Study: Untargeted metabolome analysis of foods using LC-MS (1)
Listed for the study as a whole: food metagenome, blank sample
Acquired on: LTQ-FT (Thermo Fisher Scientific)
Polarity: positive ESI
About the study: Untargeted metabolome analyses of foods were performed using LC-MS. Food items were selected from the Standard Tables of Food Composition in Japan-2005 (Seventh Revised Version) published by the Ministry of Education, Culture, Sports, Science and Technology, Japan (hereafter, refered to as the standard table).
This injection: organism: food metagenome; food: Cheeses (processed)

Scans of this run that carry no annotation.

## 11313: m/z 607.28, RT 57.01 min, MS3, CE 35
Mass: 409.0832 413.3438 480.1652 508.1928 579.2025
relative abundance: 5 13 9 100 9

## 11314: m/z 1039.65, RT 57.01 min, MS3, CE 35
Mass: 338.2154 341.8522 425.1669 436.4881 453.2878 455.4479 457.1661 472.2570 521.2445 555.4613 565.4791 566.3880 567.3566 583.3981 791.5323 809.4475 880.5925 891.4402 908.5107 942.3228 1021.4902 1022.5394
relative abundance: 4 4 6 4 20 13 11 11 4 10 10 17 8 84 4 38 23 6 100 8 13 5

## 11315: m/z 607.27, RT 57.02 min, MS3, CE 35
Mass: 409.1633 413.2975 480.2896 508.1518 579.1769
relative abundance: 4 8 9 100 7

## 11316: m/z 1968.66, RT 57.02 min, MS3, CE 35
Mass: 1790.8894 1826.1794 1847.1631 1864.6057 1870.8696 1875.2148 1882.4231 1891.0408 1892.9980 1907.6682 1909.8467 1929.1365 1931.8362 1935.4849 1942.9658 1946.6914 1950.4854 1954.5134 1960.5662 1963.0061 1965.1047 1965.8979
relative abundance: 9 14 12 56 46 20 100 34 23 44 10 9 11 10 20 11 27 19 45 62 29 8

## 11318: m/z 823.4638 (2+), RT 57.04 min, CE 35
Mass: 509.4472 578.5472 607.5684 657.4466 676.8677 714.5198 744.5700 752.7388 758.5776 779.7210 807.6564 863.7899 869.4531 872.0097 875.2391 877.1902 907.3227 908.0276 935.6192 1039.4617 1143.7859 1617.0533
relative abundance: 33 15 38 29 46 22 17 13 19 30 100 43 12 43 13 12 33 14 48 16 25 19

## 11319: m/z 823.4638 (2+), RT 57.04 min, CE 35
Mass: 457.4310 508.2710 607.3620 757.8889 908.6035 1021.6018 1039.5986 1061.4258 1138.6622 1189.1366 1237.5663
relative abundance: 6 17 63 19 16 3 100 5 12 7 3

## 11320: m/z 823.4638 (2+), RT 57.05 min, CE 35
Mass: 409.2261 457.2383 508.1947 509.2826 583.5240 607.2368 608.3983 749.1152 758.0417 908.4575 909.5500 1039.6119 1040.7207 1138.6105 1139.6497 1189.3020 1190.3667
relative abundance: 3 7 16 5 4 81 14 4 22 15 6 100 49 9 5 6 6

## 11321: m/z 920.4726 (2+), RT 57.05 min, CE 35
Mass: 560.2504 625.5510 676.2556 696.6612 806.6037 824.5737 834.1607 836.9006 845.6450 876.2333 876.9110 903.8301 935.5544 1034.3669 1096.2070 1280.6827 1771.2391 1787.8041 1790.7415 1810.2811 1817.3900 1824.2751
relative abundance: 13 19 13 11 15 11 19 11 24 91 51 15 15 11 13 29 14 13 11 34 18 100

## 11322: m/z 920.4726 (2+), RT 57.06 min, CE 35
Mass: 489.2918 560.3776 562.2613 735.5176 788.3331 806.3813 837.8475 887.4394 953.3821 1033.9524 1034.5928 1052.4807 1105.6113 1181.5524 1278.6010 1280.5240 1281.6307 1349.6656 1351.6217 1522.6801 1593.6260 1595.6815
relative abundance: 12 45 10 15 10 45 8 30 24 5 58 12 14 9 23 100 6 11 46 17 6 24

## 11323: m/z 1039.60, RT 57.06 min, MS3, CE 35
Mass: 342.2433 425.2544 427.1977 453.2501 455.3186 472.3120 538.4634 555.5894 565.6801 566.8573 567.5789 583.4557 780.5254 809.4928 880.5403 890.6296 891.5000 907.9169 908.5276 942.6528 1021.5508 1022.5869
relative abundance: 5 6 5 18 22 9 7 7 6 5 6 100 5 39 27 4 11 11 95 10 7 15

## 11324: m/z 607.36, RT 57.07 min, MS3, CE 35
Mass: 409.2659 413.4005 480.2564 508.2673 579.3344
relative abundance: 4 13 7 100 6

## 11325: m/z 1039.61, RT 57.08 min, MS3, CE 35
Mass: 342.1113 391.2231 425.1280 427.4301 436.2377 439.4010 453.0605 455.4914 486.4400 555.5604 565.4052 566.3227 567.3811 583.4635 585.5966 714.4327 781.5453 809.4120 845.2397 880.4557 908.5433 1021.8005
relative abundance: 11 5 6 13 4 5 18 23 9 9 6 14 11 74 5 7 7 34 9 17 100 17

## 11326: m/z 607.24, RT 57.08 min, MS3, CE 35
Mass: 409.1212 413.3157 480.2885 508.1890 579.0881
relative abundance: 7 11 8 100 8

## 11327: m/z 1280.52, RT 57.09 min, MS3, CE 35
Mass: 415.2849 519.0931 545.1637 569.5427 640.4496 693.6471 717.2891 740.2062 750.3691 789.5360 846.3181 864.5226 866.6625 935.8359 982.8552 1110.2598 1133.7288 1162.8613 1181.6775 1244.6133 1252.7136 1262.6667
relative abundance: 46 22 30 27 27 27 37 21 34 21 21 23 24 22 20 22 26 32 100 23 22 34

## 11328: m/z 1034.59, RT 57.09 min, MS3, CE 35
Mass: 295.1833 443.0379 471.4205 602.1188 666.2312 681.4396 717.4614 719.3868 763.1226 788.5785 790.2468 808.4841 821.5759 842.3127 864.5333 887.4563 892.5286 935.5746 945.6387 963.5959 1006.3813 1016.5591
relative abundance: 29 29 43 25 16 33 69 36 13 45 54 32 24 22 53 17 19 70 19 69 100 52

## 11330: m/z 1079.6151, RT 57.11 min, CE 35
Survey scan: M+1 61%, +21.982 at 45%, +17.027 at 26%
Mass: 473.4260 572.4672 587.3783 603.6958 605.4896 736.6213 738.5207 805.0109 852.5092 865.6361 905.6525 947.7916 1005.1514 1061.7338
relative abundance: 100 23 18 6 9 7 20 37 54 20 72 14 34 39

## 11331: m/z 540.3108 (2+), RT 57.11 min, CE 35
Mass: 473.3185 508.2647 572.3403 607.2737 948.0378
relative abundance: 56 15 11 100 4

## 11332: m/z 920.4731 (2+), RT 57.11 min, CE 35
Mass: 489.3764 560.3264 562.3306 659.3600 735.2027 788.5020 806.5109 837.8824 876.5658 887.4213 953.6223 1034.4087 1105.5903 1181.4966 1278.4153 1279.1420 1280.5291 1351.6331 1352.6862 1522.6515 1595.2147 1595.8495
relative abundance: 13 34 11 5 7 11 57 7 6 35 20 81 10 8 17 5 100 57 4 18 6 22

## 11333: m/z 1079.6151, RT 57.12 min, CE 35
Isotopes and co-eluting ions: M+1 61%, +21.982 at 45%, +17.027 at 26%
Mass: 295.2481 471.0229 473.3310 497.7954 521.6077 554.6306 595.8328 784.1280 797.7390 799.8737 864.4087 884.8358 899.5612 905.6646 906.4542 912.8485 931.5747 965.2318 1019.9906 1026.8033 1036.5403 1062.7083
relative abundance: 22 10 26 10 10 100 21 33 69 26 12 30 14 18 82 10 59 42 65 28 62 49

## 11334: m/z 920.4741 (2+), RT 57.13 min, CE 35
Mass: 489.3667 560.4155 562.3759 695.4896 788.6038 806.4810 823.5381 875.8693 876.6106 887.5901 953.5097 1034.5620 1052.6743 1181.6228 1278.4531 1280.6075 1351.0420 1351.7435 1522.7693 1595.6456 1826.0260 1829.6750
relative abundance: 14 63 15 12 17 69 13 21 24 44 43 100 22 24 37 65 14 46 42 43 41 14

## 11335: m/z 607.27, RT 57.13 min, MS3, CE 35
Mass: 409.2908 413.3270 480.1293 508.2952 579.2051
relative abundance: 6 9 9 100 9

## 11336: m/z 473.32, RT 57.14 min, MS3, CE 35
Mass: 194.9321 217.2766 245.0280 279.1747 342.1339 360.3430 376.3147 427.3398 455.3951
relative abundance: 7 10 41 24 23 71 100 13 15

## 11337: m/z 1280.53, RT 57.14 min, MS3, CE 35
Mass: 455.2778 519.0519 570.2146 641.4246 671.3760 701.8936 766.6001 808.6013 866.4891 887.3070 965.4326 989.2695 1000.6532 1018.2859 1034.3896 1036.7750 1054.4902 1181.1694 1209.7128 1252.6069 1262.5652 1263.1747
relative abundance: 30 100 26 94 24 27 67 64 46 38 53 23 30 40 60 28 63 33 21 58 66 28

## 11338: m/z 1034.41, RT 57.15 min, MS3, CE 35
Mass: 326.5432 399.2311 471.3229 531.3126 564.1174 618.0360 661.4565 691.2847 709.4454 717.4724 719.5015 740.1799 770.5693 788.3169 790.4799 821.4108 864.3969 892.6625 935.3037 963.5195 989.6233 1006.6028
relative abundance: 26 28 22 28 21 28 18 52 46 37 53 25 23 54 99 37 40 45 89 79 61 100

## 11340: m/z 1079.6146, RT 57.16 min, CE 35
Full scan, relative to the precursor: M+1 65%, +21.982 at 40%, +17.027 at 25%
Mass: 384.1207 500.3352 548.2075 722.0786 738.4088 831.7744 852.6611 883.6570 885.5822 898.6567 905.7427 911.8846 914.6843 932.7268 948.7397 949.9324 966.2593 979.7562 980.6404 1003.9891 1061.6344 1062.6755
relative abundance: 11 35 17 27 26 22 83 84 39 36 100 38 45 16 24 11 27 31 49 43 77 25

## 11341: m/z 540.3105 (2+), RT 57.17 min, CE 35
Mass: 473.3561 508.2490 572.4117 607.2669 948.4001
relative abundance: 62 14 14 100 4

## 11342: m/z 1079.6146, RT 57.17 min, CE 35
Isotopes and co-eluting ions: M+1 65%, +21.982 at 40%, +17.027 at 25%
Mass: 473.3730 487.4534 525.4216 566.5603 572.6404 641.5611 670.6098 694.4083 718.7601 809.9028 824.8087 832.6309 852.1503 866.5674 915.8044 958.4723 963.4554 973.6792 986.2484 1036.7426 1063.8718 1070.2919
relative abundance: 70 34 23 33 17 44 32 17 20 16 27 21 22 16 24 46 66 56 100 37 49 18

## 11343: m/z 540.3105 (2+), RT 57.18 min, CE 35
Mass: 473.3674 508.2285 572.3687 607.2652 608.3721 948.1915
relative abundance: 58 20 12 100 9 5

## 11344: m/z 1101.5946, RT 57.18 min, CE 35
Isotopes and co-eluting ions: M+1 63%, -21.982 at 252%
Mass: 594.5233 601.5723 629.4865 776.5959 841.6428 889.6332 942.6758 944.6882 970.5039 972.6899 988.6328 1057.6683 1083.6980
relative abundance: 3 6 3 3 4 16 11 11 7 6 100 53 21

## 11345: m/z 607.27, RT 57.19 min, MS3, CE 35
Mass: 409.2024 413.3887 480.2063 508.2852 579.1684
relative abundance: 7 7 9 100 9

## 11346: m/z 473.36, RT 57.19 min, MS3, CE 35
Mass: 195.0135 217.1753 245.0212 279.1763 342.2132 358.1357 360.3027 376.3125 386.1366 404.4240 427.4486 455.2853
relative abundance: 6 5 40 30 31 6 86 100 3 4 11 10

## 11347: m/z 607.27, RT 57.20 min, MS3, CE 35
Mass: 409.2065 413.3980 480.2847 508.2939 579.2999 589.4200
relative abundance: 6 11 7 100 7 3

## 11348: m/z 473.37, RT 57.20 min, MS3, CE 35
Mass: 195.0884 217.1182 245.1483 279.1270 342.2837 358.0278 360.2660 376.3333 386.3753 427.4056 455.4240
relative abundance: 8 7 26 34 26 4 57 100 7 15 8

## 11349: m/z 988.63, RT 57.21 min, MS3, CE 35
Mass: 481.3694 601.5403 629.4715 744.5602 776.5035 797.4625 823.6182 841.5566 859.4915 944.6379 970.5615
relative abundance: 5 15 11 6 25 14 8 100 10 84 47

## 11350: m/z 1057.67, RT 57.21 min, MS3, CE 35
Mass: 557.5410 797.6417 889.8336 898.5582 944.5345 1039.6447
relative abundance: 6 5 5 9 100 5

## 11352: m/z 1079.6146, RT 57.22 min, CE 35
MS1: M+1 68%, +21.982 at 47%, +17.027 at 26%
Mass: 460.6595 743.5742 800.7428 832.0322 852.7678 885.3029 892.6578 898.8040 905.7650 1056.8311 1061.5603 1062.4785
relative abundance: 17 25 19 35 36 35 13 95 100 52 50 10

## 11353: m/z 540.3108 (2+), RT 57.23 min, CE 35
Mass: 473.3326 508.2991 572.4047 607.3340 948.3025
relative abundance: 59 18 12 100 4

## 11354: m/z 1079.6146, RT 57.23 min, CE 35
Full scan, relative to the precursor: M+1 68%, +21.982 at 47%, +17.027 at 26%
Mass: 473.7844 474.5526 517.5670 562.8065 583.3718 662.5934 789.5126 818.4723 836.2095 849.2803 852.2605 853.6932 871.8882 889.6986 906.5509 924.3743 981.4792 986.7947 989.3307 1062.2935
relative abundance: 10 52 38 57 17 23 31 27 38 65 39 100 37 42 83 87 45 29 33 98

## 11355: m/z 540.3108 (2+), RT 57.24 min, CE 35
Mass: 473.3144 474.3339 508.2422 572.4182 607.2399 608.2945 948.2145
relative abundance: 58 8 18 15 100 15 4

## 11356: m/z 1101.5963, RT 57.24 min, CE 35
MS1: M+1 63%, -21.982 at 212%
Mass: 601.4487 841.6488 889.6306 942.6354 944.6477 970.7365 972.7023 988.5872 1057.6714 1083.6299
relative abundance: 5 4 15 11 10 6 3 100 52 22

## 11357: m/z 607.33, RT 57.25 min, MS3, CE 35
Mass: 409.1929 413.3727 480.1466 508.2640 579.2547
relative abundance: 5 8 6 100 10

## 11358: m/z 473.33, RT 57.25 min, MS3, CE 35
Mass: 195.0775 217.1116 245.0934 279.1494 341.5791 342.3217 358.2298 360.2243 376.2329 386.2837 404.4842 427.4015 455.3156
relative abundance: 8 20 41 39 13 50 6 77 100 9 4 17 25

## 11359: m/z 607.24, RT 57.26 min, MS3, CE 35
Mass: 409.2505 413.3232 480.2122 508.2011 579.2762
relative abundance: 5 12 7 100 8

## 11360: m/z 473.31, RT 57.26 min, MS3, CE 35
Mass: 195.0692 217.0920 245.0949 279.0762 342.2115 360.2474 376.3010 427.3933 455.3615
relative abundance: 4 8 31 23 27 76 100 7 14

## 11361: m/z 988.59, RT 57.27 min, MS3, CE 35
Mass: 481.3364 557.4232 580.5214 601.5349 629.3993 744.5464 776.5941 797.5566 823.7261 841.5463 859.5541 942.6569 943.9749 944.6289 970.5947
relative abundance: 6 4 4 12 10 6 28 13 4 100 12 3 5 79 48

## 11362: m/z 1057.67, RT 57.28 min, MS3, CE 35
Mass: 557.3741 585.4598 797.2637 889.5563 898.5481 926.5265 944.5731
relative abundance: 8 3 5 8 14 3 100

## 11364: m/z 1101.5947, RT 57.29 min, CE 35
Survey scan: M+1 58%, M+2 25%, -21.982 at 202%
Mass: 601.4980 629.4137 841.6031 889.6846 942.6598 944.6974 970.6587 972.6151 988.5687 1057.7062 1083.6732
relative abundance: 3 3 4 15 10 11 6 4 100 55 24

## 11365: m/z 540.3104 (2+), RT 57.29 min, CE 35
Mass: 473.3499 474.3920 508.2210 572.3472 607.2560 608.3358 948.1934
relative abundance: 58 3 17 12 100 8 4

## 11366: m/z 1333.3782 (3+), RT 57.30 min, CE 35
Mass: 1266.1340 1852.1962 1858.1007 1938.8181 1939.8663 1947.3953 1951.5023 1970.9495 1972.5345 1974.1541 1981.3622 1982.3236 1983.9579 1987.7043 1991.3328 1996.4017
relative abundance: 3 3 13 11 18 100 30 5 36 7 34 5 11 12 5 3

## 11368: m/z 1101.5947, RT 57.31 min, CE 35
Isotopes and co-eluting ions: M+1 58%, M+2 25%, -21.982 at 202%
Mass: 601.4576 629.4491 889.6127 890.6812 942.6462 943.6711 944.6172 945.5911 970.5796 971.5895 972.6293 988.6266 989.6138 1057.6550 1058.6592 1083.6364 1084.7196
relative abundance: 4 4 14 5 8 8 8 6 7 4 4 100 59 49 35 21 18

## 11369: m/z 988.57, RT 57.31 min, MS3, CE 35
Mass: 481.3611 580.4206 601.3992 629.3828 744.5294 776.5273 797.5055 823.6298 841.6665 859.5526 944.6195 970.6125
relative abundance: 6 3 21 5 7 24 12 7 100 9 78 46

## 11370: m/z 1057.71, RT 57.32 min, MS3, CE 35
Mass: 557.4339 889.7810 898.5330 944.5500
relative abundance: 5 6 7 100

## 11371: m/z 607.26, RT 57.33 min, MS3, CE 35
Mass: 409.1876 413.2067 480.2753 507.6816 508.2907 579.2776
relative abundance: 7 16 8 4 100 10

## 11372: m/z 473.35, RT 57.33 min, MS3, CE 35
Mass: 233.1504 245.0162 262.3724 263.3226 279.3115 342.2351 352.1797 360.3085 376.2727 386.6910 455.4237
relative abundance: 5 52 4 3 18 29 4 43 100 3 10

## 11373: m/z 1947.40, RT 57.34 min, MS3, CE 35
Mass: 1564.6599 1806.9487 1847.3223 1851.5264 1872.2097 1881.8015 1904.0845 1904.8884 1906.9541 1908.4985 1910.9504 1916.9622 1922.4309 1923.2451 1924.8000 1927.1243 1927.7310 1933.9851 1939.6116 1940.4163 1942.1494 1944.0720
relative abundance: 26 4 22 5 4 4 9 7 27 16 4 25 100 4 5 15 14 15 15 3 92 12

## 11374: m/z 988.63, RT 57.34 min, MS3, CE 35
Mass: 481.3956 580.4923 601.5596 629.5524 744.5707 776.5334 777.5602 797.5946 798.5847 816.4235 823.5857 841.5724 842.7114 859.6516 926.5552 944.4790 945.5580 970.6381 971.5736
relative abundance: 4 5 16 15 13 22 8 8 7 3 5 100 18 17 3 86 26 40 7

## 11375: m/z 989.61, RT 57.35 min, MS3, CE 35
Mass: 481.5460 581.6365 601.5227 602.5466 630.5019 745.4423 776.4487 777.6300 798.6056 824.7180 841.6277 842.6483 860.7086 927.6444 945.5337 971.5933
relative abundance: 3 5 6 10 7 5 7 26 11 7 24 89 8 3 100 65

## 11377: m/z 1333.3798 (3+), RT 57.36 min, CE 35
Mass: 1029.4349 1841.5756 1870.3077 1881.7484 1904.2421 1910.2985 1911.9109 1914.8074 1955.1862 1957.2444 1960.4689 1962.2760 1968.3181 1971.8738 1975.8479 1985.6843 1987.2111 1990.5826 1995.2722 1997.1071 1998.2781
relative abundance: 3 17 29 4 9 14 4 4 7 100 7 4 13 7 10 29 3 8 3 20 10

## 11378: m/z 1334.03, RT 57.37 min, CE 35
Mass: 607.2815 905.5078 984.3575 996.5599 1028.1981 1057.4498 1087.9160 1088.6259 1152.2031 1183.2961 1305.3600 1306.0710 1315.2151
relative abundance: 18 26 24 15 31 50 68 20 18 16 60 31 100

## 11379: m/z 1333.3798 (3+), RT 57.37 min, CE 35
Mass: 1777.2335 1805.0826 1844.5438 1863.9169 1902.5956 1921.2688 1925.5546 1950.1740 1954.4386 1955.5868 1956.7936 1960.9159 1964.6399 1979.1051 1985.4337 1988.0800 1992.7130 1994.1575 1995.7312 1997.5597 1998.5006 1999.6132
relative abundance: 6 11 8 7 12 6 10 15 25 66 9 100 20 11 90 58 21 22 15 17 7 25
